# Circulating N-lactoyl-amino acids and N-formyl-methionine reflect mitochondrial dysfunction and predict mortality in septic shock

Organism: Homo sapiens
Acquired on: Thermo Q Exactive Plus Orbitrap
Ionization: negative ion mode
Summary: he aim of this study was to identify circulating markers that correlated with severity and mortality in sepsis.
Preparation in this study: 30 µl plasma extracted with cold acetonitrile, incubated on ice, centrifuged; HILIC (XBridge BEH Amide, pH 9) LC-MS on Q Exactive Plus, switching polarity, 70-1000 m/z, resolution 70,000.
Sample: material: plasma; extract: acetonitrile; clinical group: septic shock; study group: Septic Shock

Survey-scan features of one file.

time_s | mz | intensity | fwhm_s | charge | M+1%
127 | 353.190 | 1.8e5 | 32 | - | -
127 | 181.842 | 1.7e5 | 20 | - | -
127 | 357.101 | 1.4e5 | 21 | - | -
127 | 90.010 | 8.3e4 | 42 | - | -
127 | 380.726 | 8.2e4 | 12 | - | -
127 | 435.134 | 7.8e4 | 14 | - | -
127 | 169.849 | 7.8e4 | 22 | - | -
127 | 371.609 | 6.3e4 | 18 | - | -
127 | 255.965 | 6.1e4 | 11 | - | -
127 | 860.533 | 5.6e4 | 7 | - | -
127 | 551.053 | 5.5e4 | 8 | - | -
127 | 174.907 | 5.4e4 | 13 | - | -
127 | 207.899 | 5.4e4 | 13 | - | -
127 | 350.151 | 5.3e4 | 32 | - | -
127 | 604.358 | 5.0e4 | 27 | - | -
127 | 213.078 | 5.0e4 | 32 | - | -
127 | 113.061 | 4.8e4 | 27 | - | -
127 | 864.530 | 4.6e4 | 7 | - | -
127 | 473.208 | 4.2e4 | 7 | - | -
127 | 134.047 | 3.9e4 | 9 | - | -
127 | 447.205 | 3.8e4 | 8 | - | -
127 | 317.099 | 3.7e4 | 11 | - | -
127 | 97.520 | 3.5e4 | 13 | - | -
129 | 274.822 | 6.4e5 | 11 | - | -
129 | 276.820 | 5.9e5 | 12 | - | -
129 | 270.928 | 5.7e5 | 12 | 1 | 8
129 | 101.024 | 5.6e5 | 4 | - | -
129 | 100.004 | 5.1e5 | 12 | - | -
129 | 375.605 | 2.7e5 | 19 | - | -
129 | 278.818 | 2.6e5 | 9 | - | -
129 | 373.773 | 2.3e5 | 11 | - | -
129 | 179.844 | 2.2e5 | 18 | - | -
129 | 296.687 | 2.1e5 | 13 | - | -
129 | 178.131 | 2.0e5 | 31 | - | -
129 | 371.775 | 2.0e5 | 8 | - | -
129 | 377.603 | 1.9e5 | 18 | - | -
129 | 259.793 | 1.7e5 | 11 | - | -
129 | 375.771 | 1.7e5 | 9 | - | -
129 | 294.688 | 1.7e5 | 14 | - | -
129 | 218.896 | 1.7e5 | 15 | - | -
